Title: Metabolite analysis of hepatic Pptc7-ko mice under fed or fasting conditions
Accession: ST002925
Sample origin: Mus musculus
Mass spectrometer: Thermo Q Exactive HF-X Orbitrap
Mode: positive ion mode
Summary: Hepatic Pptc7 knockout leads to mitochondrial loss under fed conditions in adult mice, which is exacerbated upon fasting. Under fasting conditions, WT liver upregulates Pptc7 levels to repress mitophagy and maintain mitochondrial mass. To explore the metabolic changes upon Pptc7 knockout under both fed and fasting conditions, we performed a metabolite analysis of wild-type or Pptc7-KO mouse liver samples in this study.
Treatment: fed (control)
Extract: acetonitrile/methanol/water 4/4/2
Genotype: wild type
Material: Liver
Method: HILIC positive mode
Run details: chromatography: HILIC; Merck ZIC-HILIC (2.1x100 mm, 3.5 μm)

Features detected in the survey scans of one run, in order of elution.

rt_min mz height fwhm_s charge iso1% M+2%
23.46 126.094 1.1e6 3 - - -
23.46 114.055 7.8e5 75 - - -
23.46 124.014 3.0e5 3 - - -
23.47 123.056 1.0e6 9 - - -
23.48 188.093 3.0e5 9 - - -
23.48 74.061 6.2e5 22 - - -
23.51 83.050 8.8e5 15 - - -
23.52 101.060 5.6e5 22 - - -
23.54 123.168 2.0e6 13 - - -
23.54 96.069 1.2e6 6 - - -
23.54 82.101 5.8e5 15 - - -
23.54 73.065 3.0e5 18 - - -
23.55 112.051 6.1e5 6 - - -
23.56 123.414 7.0e5 5 - - -
23.56 124.426 6.8e5 5 - - -
23.56 122.746 6.4e5 5 - - -
23.56 173.082 4.0e5 7 - - -
23.57 83.050 8.3e5 9 - - -
23.59 97.077 1.4e6 2 - - -
23.59 175.098 7.9e5 6 - - -
23.59 126.094 6.3e5 8 - - -
23.60 100.040 1.8e6 6 - - -
23.60 124.062 3.6e5 31 - - -
23.62 123.104 3.4e5 5 - - -
23.64 121.101 2.6e5 18 - - -
23.65 123.056 8.4e5 5 - - -
23.67 100.076 5.0e5 62 - - -
23.68 123.999 8.3e5 3 - - -
23.68 122.993 8.3e5 14 - - -
23.71 83.061 2.6e6 16 - - -
23.71 100.040 2.2e6 26 - - -
23.71 79.042 4.3e5 5 - - -
23.72 96.069 7.4e5 4 - - -
23.73 98.048 3.1e6 6 - - -
23.73 126.094 7.1e5 2 - - -
23.74 99.075 3.0e5 13 - - -
23.77 96.069 1.0e6 6 - - -
23.79 122.992 1.2e6 4 - - -
23.79 123.999 1.0e6 5 - - -
23.79 82.006 3.7e5 2 - - -
23.80 123.997 1.4e6 6 - - -
23.81 148.087 9.5e5 2 - - -
23.81 123.750 7.1e5 6 - - -
23.81 124.014 3.5e5 9 - - -
23.81 123.008 3.3e5 15 - - -
23.81 123.151 3.0e5 10 - - -
23.81 124.160 2.6e5 9 - - -
23.83 137.059 2.8e5 48 - - -
23.85 123.055 5.7e5 7 - - -
23.86 123.168 2.8e6 3 - - -
23.86 124.177 2.3e6 2 - - -
23.86 122.990 2.2e6 2 - - -
23.86 123.998 1.8e6 2 - - -
23.86 82.101 8.1e5 3 - - -
23.86 82.004 6.3e5 2 - - -
23.86 74.061 6.0e5 15 - - -
23.86 100.083 5.6e5 38 - - -
23.86 82.006 3.0e5 8 - - -
23.87 122.071 1.1e6 3 - - -
23.87 96.069 1.1e6 3 - - -
23.87 106.040 6.3e5 3 - - -
23.88 70.066 7.4e5 55 - - -
23.93 123.999 6.3e5 7 - - -
23.94 83.061 3.0e6 8 - - -
23.94 97.077 1.2e6 4 - - -
23.94 123.414 8.3e5 6 - - -
23.94 122.746 7.6e5 3 - - -
23.94 160.074 6.6e5 8 - - -
23.94 124.426 6.6e5 6 - - -
23.94 175.098 5.0e5 8 - - -
23.94 106.040 5.0e5 6 - - -
23.94 111.092 2.9e5 6 - - -
23.96 82.041 2.8e5 3 - - -
23.99 123.008 2.6e5 6 - - -
24.00 167.106 2.6e5 11 - - -
24.03 122.059 2.7e5 10 - - -
24.04 91.030 5.7e5 36 - - -
24.05 123.104 4.2e5 24 - - -
24.05 123.168 2.3e6 2 - - -
24.05 122.990 1.6e6 3 - - -
24.05 124.177 1.6e6 2 - - -
24.05 82.101 6.2e5 2 - - -
24.07 123.056 7.3e5 5 - - -
24.08 84.045 3.5e6 10 - - -
24.08 79.030 2.4e6 24 - - -
24.08 83.061 2.3e6 8 1 5 -
24.08 92.037 1.7e6 27 - - -
24.08 96.069 7.5e5 2 - - -
24.09 84.056 1.6e6 11 - - -
24.13 122.747 7.0e5 3 - - -
24.13 123.750 5.1e5 10 - - -
24.16 126.094 6.6e5 7 - - -
24.16 123.056 6.4e5 4 - - -
24.16 123.104 2.9e5 14 - - -
24.17 98.048 3.4e6 5 - - -
24.17 123.151 2.8e5 19 - - -
24.18 95.086 8.4e5 107 - - -
24.18 82.101 7.7e5 11 - - -
24.20 122.990 1.3e6 6 - - -
24.20 257.247 3.3e5 7 - - -
24.21 123.996 1.1e6 8 - - -
24.21 148.087 7.4e5 13 - - -
24.21 96.069 6.4e5 5 - - -
24.25 83.061 2.2e6 5 - - -
24.25 123.008 5.4e5 5 - - -
24.25 124.014 4.0e5 9 - - -
24.27 68.050 2.7e6 13 - - -
24.27 84.056 1.4e6 16 - - -
24.28 84.045 3.4e6 18 - - -
24.30 83.061 1.7e6 3 - - -
24.31 122.059 2.6e5 12 - - -
24.32 123.168 2.0e6 5 - - -
24.32 123.056 6.7e5 9 - - -
24.34 147.066 3.3e5 16 - - -
24.39 83.061 2.0e6 10 - - -
24.40 68.050 3.0e6 5 - - -
24.40 95.056 6.7e5 22 - - -
24.42 122.992 1.2e6 2 - - -
24.42 126.094 7.1e5 15 - - -
24.43 123.056 6.2e5 8 - - -
24.47 122.990 1.6e6 8 - - -
24.47 123.996 1.2e6 15 - - -
24.48 123.999 6.2e5 4 - - -
24.48 125.035 2.6e5 8 - - -
24.49 174.090 2.6e5 27 - - -
24.50 100.040 1.9e6 31 - - -
24.51 84.056 1.3e6 7 - - -
24.54 97.077 8.2e5 2 - - -
24.54 148.074 2.9e5 11 - - -
24.54 147.066 2.6e5 10 - - -
24.56 124.062 2.7e5 11 - - -
24.59 123.105 5.2e5 13 - - -
24.60 84.056 1.4e6 25 - - -
24.60 123.056 5.9e5 6 - - -
24.61 123.414 7.2e5 6 - - -
24.62 83.061 2.1e6 11 - - -
24.69 123.414 8.3e5 4 - - -
24.71 175.098 6.3e5 5 - - -
24.71 200.093 4.5e5 4 - - -
24.71 147.066 3.1e5 6 - - -
24.72 95.061 1.3e6 5 - - -
24.72 96.069 9.8e5 5 - - -
24.72 122.071 9.6e5 5 - - -
24.72 121.064 8.3e5 5 - - -
24.72 97.077 7.2e5 4 - - -
24.72 106.040 5.0e5 4 - - -
24.72 160.074 4.7e5 5 - - -
24.73 123.105 3.2e5 6 - - -
24.75 83.061 1.9e6 5 - - -
24.75 148.087 7.9e5 8 - - -
24.76 124.177 1.3e6 3 - - -
24.77 68.050 2.7e6 14 - - -
24.77 123.168 2.3e6 2 - - -
24.77 82.101 7.6e5 3 - - -
24.82 83.061 1.7e6 7 - - -
24.82 122.071 6.6e5 3 - - -
24.83 147.066 3.0e5 3 - - -
24.86 123.151 3.3e5 28 - - -
24.93 123.168 2.4e6 5 - - -
24.93 124.177 1.8e6 4 - - -
24.93 123.996 1.3e6 5 - - -
24.94 83.061 1.4e6 5 - - -
24.95 140.058 3.0e6 3 - - -
